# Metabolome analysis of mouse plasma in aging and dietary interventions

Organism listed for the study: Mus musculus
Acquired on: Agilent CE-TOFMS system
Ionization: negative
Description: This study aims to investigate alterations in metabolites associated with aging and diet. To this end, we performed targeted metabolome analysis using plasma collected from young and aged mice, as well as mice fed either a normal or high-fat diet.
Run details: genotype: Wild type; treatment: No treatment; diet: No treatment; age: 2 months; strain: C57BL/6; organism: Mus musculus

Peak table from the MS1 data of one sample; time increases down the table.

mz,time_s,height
121.317,696,2.3e3
137.048,696,1.5e3
60.501,696,4.2e3
121.221,696,2.6e3
155.000,696,1.5e3
62.150,696,1.4e3
59.979,697,1.3e4
61.655,697,1.9e3
121.908,697,1.4e3
61.395,698,2.0e3
60.185,698,7.4e3
92.163,698,4.0e3
92.493,698,1.7e3
59.806,699,1.1e4
120.243,699,6.5e3
62.122,699,1.5e3
61.958,699,1.4e3
61.204,700,2.6e3
61.765,700,1.6e3
118.401,700,2.0e3
60.465,701,4.6e3
96.969,701,2.0e3
121.714,701,1.6e3
58.785,702,4.6e3
94.015,702,3.9e3
155.004,702,1.5e3
120.174,702,8.2e3
123.990,702,2.2e3
61.838,703,1.5e3
118.616,704,2.0e3
118.306,704,2.2e3
61.518,704,2.0e3
58.967,705,4.8e3
61.181,705,2.7e3
121.471,705,1.9e3
120.690,706,3.3e3
92.145,707,7.3e3
92.191,707,3.6e3
61.958,708,1.6e3
92.409,708,2.0e3
118.933,708,2.0e3
61.592,708,1.9e3
118.584,709,2.0e3
62.028,710,2.6e3
118.218,710,2.3e3
118.161,710,2.1e3
60.546,710,4.1e3
61.491,710,1.9e3
121.464,710,1.9e3
60.094,711,1.1e4
59.914,712,8.5e3
60.483,712,4.6e3
60.727,712,3.5e3
61.811,712,1.6e3
77.025,712,1.5e3
120.716,712,3.3e3
118.717,713,2.0e3
118.831,713,1.8e3
60.130,714,9.3e3
121.420,714,2.0e3
59.922,716,8.8e3
120.498,716,4.1e3
61.313,716,2.8e3
61.546,716,2.1e3
118.971,716,1.8e3
59.671,716,1.4e4
120.677,716,3.4e3
120.537,717,4.3e3
61.190,717,3.2e3
118.135,717,2.1e3
61.879,717,1.7e3
96.970,717,1.6e3
61.957,717,1.4e3
59.979,718,1.3e4
60.166,718,7.3e3
75.980,718,1.9e3
682.014,719,4.0e3
92.359,719,2.2e3
59.983,720,1.3e4
61.756,721,1.8e3
59.896,722,8.7e3
58.559,722,3.5e3
120.664,722,3.4e3
121.561,722,1.8e3
92.152,722,7.2e3
123.990,723,1.7e3
144.991,724,1.5e3
60.184,724,7.2e3
120.358,724,5.3e3
91.038,724,2.5e3
121.548,724,2.0e3
120.805,725,3.0e3
682.022,725,2.4e3
62.081,725,1.4e3
61.112,726,3.6e3
122.043,726,2.8e3
92.337,726,2.2e3
117.960,726,1.7e3
61.090,726,3.7e3
120.173,727,8.1e3
60.406,727,5.0e3
60.627,727,3.7e3
61.902,727,1.6e3
118.010,728,2.1e3
58.830,728,4.6e3
118.540,728,1.9e3
118.565,728,1.9e3
61.573,728,1.8e3
61.792,730,1.5e3
62.062,730,1.5e3
61.136,730,2.9e3
61.605,730,1.8e3
121.176,731,2.8e3
121.702,731,1.7e3
62.086,731,1.5e3
60.121,732,9.5e3
120.173,732,8.2e3
92.162,733,4.3e3
209.030,733,2.6e3
119.988,734,7.0e3
60.795,734,3.2e3
120.863,734,2.8e3
61.163,734,2.7e3
92.314,734,2.5e3
121.471,734,2.0e3
120.786,734,3.2e3
60.383,736,5.1e3
106.019,736,1.5e3
58.937,736,5.0e3
120.537,736,4.2e3
61.537,737,1.9e3
120.191,738,8.3e3
58.625,738,4.0e3
137.048,738,1.5e3
60.093,738,1.1e4
194.989,739,1.7e3
92.148,740,7.4e3
118.717,740,1.8e3
61.706,740,1.5e3
254.982,740,4.4e3
92.191,740,3.6e3
60.573,741,4.0e3
121.278,741,2.3e3
60.166,742,7.5e3
68.999,743,4.0e3
60.827,743,2.9e3
61.788,743,1.6e3
174.988,744,1.1e4
118.692,744,1.9e3
60.129,745,9.6e3
60.632,745,3.6e3
60.727,745,3.2e3
121.253,745,2.3e3
61.359,745,2.2e3
118.965,745,1.9e3
92.493,745,1.6e3
155.004,746,1.4e3
118.527,747,2.0e3
194.983,748,1.4e3
92.191,749,3.4e3
92.370,749,2.2e3
60.564,749,3.9e3
61.482,749,1.9e3
59.824,750,9.9e3
62.032,750,2.7e3
120.173,751,8.4e3
61.090,751,3.3e3
61.546,751,1.8e3
121.811,751,1.6e3
61.879,751,1.5e3
60.483,751,4.4e3
134.044,751,2.2e3
120.447,752,4.7e3
188.057,752,2.0e3
682.023,752,1.9e3
120.486,753,4.4e3
121.894,753,1.5e3
121.227,753,2.4e3
106.026,753,1.6e3
60.419,754,4.8e3
134.048,754,1.9e3
120.895,755,2.8e3
106.022,755,1.6e3
92.191,756,3.9e3
61.208,756,2.5e3
61.692,756,1.5e3
92.537,756,1.4e3
120.358,757,5.2e3
61.871,757,1.5e3
60.863,758,2.9e3
121.484,759,2.0e3
60.360,759,5.2e3
58.803,760,4.3e3
61.409,760,2.1e3
118.927,760,1.9e3
118.781,760,1.7e3
61.213,761,2.5e3
137.048,761,1.6e3
96.974,761,1.5e3
58.967,761,4.6e3
120.869,762,2.9e3
118.540,762,2.1e3
144.991,762,1.5e3
106.022,762,1.5e3
59.979,763,1.4e4
61.811,763,1.5e3
59.752,764,1.2e4
120.313,764,5.8e3
60.410,764,5.0e3
120.485,764,4.4e3
118.047,764,2.1e3
123.994,764,2.0e3
92.537,764,1.5e3
119.988,765,6.9e3
60.777,765,3.2e3
120.383,765,5.2e3
120.651,766,3.6e3
77.996,766,2.7e3
119.688,767,1.2e4
58.972,767,4.5e3
121.471,767,2.1e3
155.004,767,1.7e3
58.643,767,3.9e3
58.758,768,4.4e3
61.236,768,2.4e3
60.166,769,7.1e3
60.247,769,6.6e3
58.888,769,4.3e3
118.078,769,2.0e3
120.173,769,8.2e3
96.969,769,1.5e3
61.172,770,2.7e3
121.278,771,2.4e3
61.290,771,2.2e3
118.325,771,2.1e3
77.993,771,2.6e3
666.025,771,1.4e3
123.991,772,1.9e3
92.437,773,1.8e3
121.670,773,1.7e3
61.614,773,1.7e3
58.892,773,4.2e3
77.995,774,2.9e3
61.222,774,2.6e3
58.941,775,4.8e3
120.946,775,2.7e3
120.984,775,2.7e3
121.240,775,2.4e3
144.996,775,1.5e3
61.300,776,2.3e3
118.098,776,2.1e3
117.908,776,1.6e3
60.167,777,7.3e3
60.686,777,3.4e3
92.381,777,2.0e3
61.674,777,1.6e3
60.428,778,4.7e3
60.573,778,4.0e3
61.090,778,3.4e3
118.540,778,2.1e3
60.609,779,3.8e3
61.509,779,1.8e3
121.227,779,2.6e3
61.656,780,1.8e3
118.686,781,1.9e3
60.501,781,4.2e3
92.213,782,3.3e3
58.865,783,4.4e3
123.994,783,2.0e3
58.616,784,3.9e3
118.186,784,2.4e3
118.933,784,2.0e3
61.637,784,1.8e3
696.028,784,1.4e3
60.121,785,9.3e3
60.900,785,2.7e3
96.970,785,1.6e3
60.094,785,1.0e4
58.968,786,4.6e3
121.375,786,2.2e3
123.989,787,2.1e3
61.898,787,1.6e3
92.132,787,8.0e3
60.437,787,4.6e3
60.954,787,2.7e3
121.766,787,1.6e3
60.845,789,3.0e3
96.974,789,1.5e3
121.830,789,1.5e3
120.211,789,6.9e3
120.537,789,4.1e3
61.509,789,1.9e3
187.101,790,3.1e3
61.610,791,1.7e3
122.038,791,2.7e3
144.991,791,1.5e3
121.966,791,1.5e3
58.937,792,4.8e3
118.540,792,2.0e3
122.113,792,1.5e3
59.979,793,1.2e4
58.972,793,4.6e3
92.191,793,3.6e3
60.786,793,3.2e3
75.983,793,1.6e3
60.167,794,7.3e3
60.275,794,5.9e3
120.857,794,2.9e3
118.085,794,2.1e3
123.994,794,2.0e3
117.910,794,1.5e3
59.851,795,9.9e3
60.203,796,6.8e3
60.130,797,9.1e3
60.185,797,7.2e3
121.619,797,1.8e3
118.845,797,1.8e3
91.004,798,4.5e3
120.895,798,2.9e3
60.936,798,2.7e3
103.012,798,2.0e3
61.491,798,1.9e3
120.174,799,8.5e3
60.914,799,2.8e3
60.429,799,4.5e3
121.471,800,2.0e3
124.990,800,1.7e3
121.702,800,1.7e3
92.191,801,3.5e3
155.005,801,1.6e3
58.883,801,4.3e3
118.883,801,1.8e3
120.243,802,6.2e3
94.015,802,4.0e3
123.990,802,1.8e3
60.203,803,7.0e3
118.414,803,2.0e3
58.476,803,2.1e3
118.984,804,1.8e3
121.779,804,1.6e3
118.693,805,1.9e3
134.044,805,2.4e3
682.020,805,2.1e3
120.384,807,4.8e3
118.173,807,2.2e3
121.497,807,1.9e3
120.269,807,6.0e3
92.314,807,2.5e3
92.544,807,1.5e3
60.736,808,3.5e3
118.477,808,2.2e3
137.048,808,1.6e3
118.819,809,1.7e3
137.044,809,1.5e3
60.510,810,4.2e3
58.807,811,4.4e3
58.603,811,4.0e3
118.515,811,2.0e3
118.743,811,1.9e3
62.113,811,1.4e3
92.163,812,4.1e3
118.922,812,1.9e3
118.971,813,1.9e3
118.788,813,1.8e3
92.133,813,7.5e3
61.168,813,2.5e3
92.426,813,2.0e3
61.200,815,2.6e3
60.609,815,3.7e3
121.561,815,1.9e3
118.883,815,1.8e3
60.148,816,8.0e3
60.207,816,7.2e3
60.868,816,2.9e3
61.363,816,2.1e3
118.927,817,1.9e3
58.537,817,3.1e3
61.090,818,3.5e3
61.505,819,1.8e3
60.167,819,7.3e3
60.239,819,6.2e3
60.913,819,2.8e3
60.628,820,3.5e3
60.714,820,3.4e3
62.029,821,2.7e3
60.582,821,3.8e3
60.963,821,2.7e3
92.314,822,2.6e3
120.799,823,3.2e3
77.024,823,1.8e3
117.985,823,1.8e3
60.094,824,1.0e4
58.892,824,4.3e3
60.854,824,2.9e3
61.300,824,2.4e3
59.983,825,1.3e4
119.982,825,7.4e3
120.869,825,3.0e3
60.185,826,7.2e3
60.113,827,9.3e3
